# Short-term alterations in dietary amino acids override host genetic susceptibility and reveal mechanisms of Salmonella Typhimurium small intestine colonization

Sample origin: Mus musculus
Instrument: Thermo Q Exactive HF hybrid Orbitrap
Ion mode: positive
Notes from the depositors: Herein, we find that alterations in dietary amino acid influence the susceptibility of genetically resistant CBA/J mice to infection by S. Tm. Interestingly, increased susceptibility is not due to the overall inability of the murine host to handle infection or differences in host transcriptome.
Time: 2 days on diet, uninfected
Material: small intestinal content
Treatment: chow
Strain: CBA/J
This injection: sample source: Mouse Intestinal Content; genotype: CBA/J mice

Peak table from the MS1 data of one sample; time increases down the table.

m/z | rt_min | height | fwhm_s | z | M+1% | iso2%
1042.6064 | 3.64 | 8.2e5 | 2 | - | - | -
197.1325 | 3.64 | 5.5e5 | 11 | - | - | -
442.1641 | 3.65 | 5.4e5 | 4 | - | - | -
498.2667 | 3.65 | 4.4e5 | 9 | - | - | -
133.1011 | 3.66 | 5.2e5 | 18 | - | - | -
533.2878 | 3.66 | 1.4e6 | 21 | - | - | -
115.0541 | 3.66 | 6.9e5 | 11 | - | - | -
533.2362 | 3.66 | 6.4e5 | 2 | - | - | -
194.1091 | 3.66 | 4.8e5 | 10 | - | - | -
130.0975 | 3.67 | 2.2e6 | 3 | 1 | 9 | -
337.2524 | 3.68 | 1.8e6 | 20 | - | - | -
534.3511 | 3.68 | 1.5e6 | 3 | - | - | -
143.0856 | 3.68 | 1.1e6 | 12 | - | - | -
112.0868 | 3.68 | 5.2e5 | 8 | - | - | -
133.3307 | 3.68 | 3.2e6 | 2 | - | - | -
129.0698 | 3.68 | 6.6e5 | 19 | - | - | -
498.2660 | 3.68 | 4.4e5 | 4 | - | - | -
464.2631 | 3.69 | 1.1e6 | 17 | - | - | -
155.0855 | 3.69 | 9.9e5 | 17 | - | - | -
501.2877 | 3.69 | 8.9e5 | 11 | - | - | -
533.5569 | 3.69 | 5.8e5 | 15 | - | - | -
515.3159 | 3.69 | 1.1e6 | 23 | - | - | -
263.1424 | 3.69 | 5.3e5 | 6 | - | - | -
130.0975 | 3.70 | 2.7e6 | 2 | - | - | -
1032.0914 | 3.70 | 2.0e6 | 19 | - | - | -
157.1012 | 3.70 | 1.8e6 | 8 | - | - | -
537.4709 | 3.70 | 6.6e5 | 22 | - | - | -
227.1794 | 3.70 | 5.0e5 | 12 | - | - | -
105.0699 | 3.70 | 1.2e6 | 12 | - | - | -
116.5108 | 3.70 | 7.6e5 | 20 | - | - | -
257.8945 | 3.70 | 4.3e5 | 19 | - | - | -
500.2947 | 3.70 | 2.8e6 | 20 | - | - | -
530.2189 | 3.70 | 2.2e6 | 22 | - | - | -
536.4593 | 3.70 | 2.1e6 | 22 | - | - | -
1035.5941 | 3.70 | 1.5e6 | 19 | - | - | -
199.1482 | 3.70 | 1.2e6 | 19 | 1 | 22 | -
171.1168 | 3.70 | 1.1e6 | 16 | - | - | -
119.0855 | 3.70 | 1.1e6 | 20 | - | - | -
1033.0921 | 3.71 | 9.3e5 | 7 | - | - | -
531.2134 | 3.71 | 6.1e5 | 22 | - | - | -
223.1481 | 3.71 | 4.6e5 | 19 | - | - | -
114.6203 | 3.71 | 7.6e5 | 15 | - | - | -
560.3351 | 3.71 | 4.6e5 | 4 | - | - | -
114.7317 | 3.71 | 4.1e5 | 9 | - | - | -
130.0975 | 3.72 | 2.4e6 | 5 | - | - | -
126.0219 | 3.72 | 2.2e6 | 20 | - | - | -
104.1070 | 3.72 | 2.0e6 | 1 | - | - | -
145.1012 | 3.72 | 1.2e6 | 18 | - | - | -
159.1169 | 3.72 | 1.1e6 | 18 | - | - | -
142.0778 | 3.72 | 1.0e6 | 18 | - | - | -
185.1325 | 3.72 | 9.1e5 | 11 | - | - | -
141.0699 | 3.72 | 8.1e5 | 8 | - | - | -
533.0963 | 3.72 | 6.1e5 | 17 | - | - | -
133.5815 | 3.73 | 9.4e5 | 20 | - | - | -
536.4732 | 3.73 | 7.3e5 | 22 | - | - | -
156.0934 | 3.73 | 6.0e5 | 11 | - | - | -
537.3369 | 3.73 | 5.6e5 | 8 | - | - | -
181.1012 | 3.73 | 4.7e5 | 6 | - | - | -
165.0699 | 3.73 | 4.4e5 | 13 | - | - | -
128.0620 | 3.73 | 1.3e6 | 16 | - | - | -
173.1325 | 3.73 | 4.6e5 | 9 | - | - | -
117.0698 | 3.74 | 5.0e5 | 7 | - | - | -
185.0961 | 3.74 | 4.7e5 | 7 | - | - | -
1049.1181 | 3.74 | 2.7e6 | 19 | - | - | -
225.1638 | 3.74 | 6.9e5 | 3 | - | - | -
143.0856 | 3.75 | 1.1e6 | 8 | - | - | -
1042.1068 | 3.75 | 1.0e6 | 5 | - | - | -
533.2799 | 3.75 | 1.1e6 | 3 | - | - | -
1041.6060 | 3.76 | 2.2e6 | 16 | - | - | -
227.1430 | 3.76 | 1.7e6 | 19 | - | - | -
533.3764 | 3.76 | 1.3e6 | 3 | 1 | 34 | -
114.7304 | 3.76 | 1.3e6 | 20 | - | - | -
131.0855 | 3.76 | 8.4e5 | 19 | - | - | -
533.3858 | 3.76 | 5.9e5 | 4 | - | - | -
116.6223 | 3.76 | 4.3e5 | 19 | - | - | -
500.2840 | 3.76 | 2.7e6 | 22 | - | - | -
114.6190 | 3.76 | 2.4e6 | 20 | - | - | -
534.3044 | 3.76 | 1.8e6 | 22 | - | - | -
133.5798 | 3.76 | 1.5e6 | 22 | - | - | -
91.0545 | 3.76 | 1.3e6 | 17 | - | - | -
533.2690 | 3.76 | 9.9e5 | 3 | 1 | 33 | -
530.2054 | 3.76 | 8.3e5 | 22 | - | - | -
118.0650 | 3.76 | 5.7e5 | 4 | - | - | -
179.0855 | 3.77 | 6.1e5 | 18 | - | - | -
105.0699 | 3.77 | 9.5e5 | 5 | - | - | -
534.2915 | 3.77 | 4.2e5 | 3 | - | - | -
533.2814 | 3.78 | 1.4e6 | 1 | - | - | -
1031.6536 | 3.78 | 4.6e5 | 8 | - | - | -
169.1012 | 3.78 | 1.0e6 | 19 | - | - | -
129.0725 | 3.79 | 6.9e5 | 33 | - | - | -
213.1638 | 3.80 | 6.7e5 | 4 | - | - | -
533.2384 | 3.81 | 6.0e5 | 8 | - | - | -
533.3492 | 3.82 | 3.5e6 | 3 | - | - | -
516.2761 | 3.83 | 6.8e5 | 15 | - | - | -
533.3960 | 3.83 | 5.5e5 | 3 | - | - | -
538.2804 | 3.85 | 1.2e6 | 20 | - | - | -
533.3492 | 3.86 | 2.7e6 | 3 | - | - | -
532.3137 | 3.86 | 1.6e6 | 11 | - | - | -
229.1183 | 3.86 | 6.2e5 | 6 | - | - | -
427.2914 | 3.87 | 8.2e5 | 7 | - | - | -
